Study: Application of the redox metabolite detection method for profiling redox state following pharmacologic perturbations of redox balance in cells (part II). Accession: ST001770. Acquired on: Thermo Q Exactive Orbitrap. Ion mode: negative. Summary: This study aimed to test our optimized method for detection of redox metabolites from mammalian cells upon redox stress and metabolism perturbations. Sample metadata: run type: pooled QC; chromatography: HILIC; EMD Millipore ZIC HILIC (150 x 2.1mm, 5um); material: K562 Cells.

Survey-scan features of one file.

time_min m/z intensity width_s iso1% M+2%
11.98 300.951 7.0e4 11 - -
11.98 420.997 6.9e4 7 - -
11.98 200.994 6.6e4 26 - -
12.00 442.018 3.2e5 17 - -
12.00 306.998 3.2e5 8 5 -
12.00 304.982 2.8e5 9 - -
12.02 94.981 9.9e5 9 - -
12.02 272.992 5.7e5 9 8 -
12.02 602.911 4.3e5 17 - -
12.02 492.933 2.2e5 21 - -
12.02 204.999 1.0e5 20 - -
12.02 524.930 9.0e4 14 - -
12.02 262.076 5.6e4 10 - -
12.06 268.997 2.2e5 10 8 -
12.06 174.938 1.7e5 20 - -
12.06 618.883 1.5e5 17 5 -
12.06 966.937 1.4e5 15 - -
12.06 580.930 1.1e5 11 - -
12.08 415.957 7.3e4 15 - -
12.09 290.968 6.2e5 14 - -
12.09 700.883 1.6e5 22 - -
12.09 722.865 1.2e5 15 - -
12.09 603.899 1.0e5 9 - -
12.09 604.895 9.9e4 11 27 -
12.09 716.849 9.8e4 9 - -
12.09 152.036 8.3e4 94 - -
12.09 211.002 8.1e4 17 - -
12.09 300.945 7.5e4 5 - -
12.13 138.971 6.9e5 15 - -
12.13 176.917 4.4e5 13 - -
12.13 195.927 4.3e5 13 - -
12.13 336.859 3.8e5 12 - -
12.13 98.964 3.3e5 13 - -
12.13 388.936 2.9e5 9 - -
12.13 97.960 2.3e5 13 - -
12.13 330.842 2.2e5 9 - -
12.13 218.905 1.9e5 13 - -
12.13 314.877 1.9e5 8 - -
12.13 152.918 1.4e5 15 - -
12.13 456.809 9.6e4 10 - -
12.13 156.940 9.2e4 15 - -
12.13 414.831 7.6e4 8 - -
12.13 98.025 7.2e4 59 - -
12.13 414.820 7.2e4 5 - -
12.13 218.886 6.9e4 9 - -
12.13 232.875 6.6e4 9 - -
12.13 434.826 6.4e4 8 - -
12.13 338.855 6.2e4 7 - -
12.17 91.022 7.6e5 94 4 -
12.17 106.996 7.0e5 28 - -
12.17 85.030 5.0e5 15 - -
12.17 436.957 4.8e5 13 9 -
12.17 96.963 1.9e5 11 - -
12.17 197.996 1.8e5 33 - -
12.17 314.865 1.0e5 11 21 43
12.17 232.884 8.3e4 10 - -
12.17 676.859 7.8e4 10 - -
12.17 308.048 7.5e4 10 - -
12.17 136.940 6.8e4 11 - -
12.20 118.942 5.4e5 17 - -
12.20 168.991 2.5e5 22 - -
12.20 556.908 1.8e5 10 12 -
12.20 142.015 6.9e4 13 - -
12.22 579.946 1.4e5 11 - -
12.24 288.987 6.5e5 10 6 5
12.24 78.959 4.9e5 11 - -
12.24 458.937 2.8e5 13 6 -
12.24 212.989 2.3e5 28 - -
12.24 288.918 1.4e5 80 - -
12.24 186.005 1.3e5 15 - -
12.24 118.041 8.8e4 48 - -
12.24 137.025 7.2e4 26 - -
12.24 699.899 6.0e4 12 - -
12.28 503.946 4.9e5 18 - -
12.28 154.015 2.9e5 15 - -
12.28 340.994 1.6e5 22 - -
12.28 310.969 1.4e5 10 - -
12.28 216.015 1.1e5 17 - -
12.28 821.978 7.0e4 9 - -
12.28 205.036 6.3e4 22 - -
12.28 260.475 6.1e4 15 - -
12.28 678.990 5.7e4 11 12 -
12.29 339.993 4.2e5 22 - -
12.31 216.919 1.4e5 24 - -
12.31 294.994 1.2e5 17 - -
12.31 406.993 9.0e4 9 20 -
12.31 521.958 7.0e4 16 - -
12.31 463.005 6.5e4 8 - -
12.31 365.037 5.9e4 12 - -
12.31 525.928 5.8e4 19 37 -
12.35 251.470 7.5e5 22 19 -
12.35 604.071 5.9e5 12 17 7
12.35 197.977 2.1e5 20 - -
12.35 504.947 1.5e5 20 38 13
12.35 301.532 1.0e5 6 22 -
12.35 207.015 1.0e5 15 - -
12.35 537.935 8.4e4 15 - -
12.35 252.469 8.2e4 16 - -
12.35 231.000 6.2e4 22 - -
12.35 380.958 5.9e4 24 - -
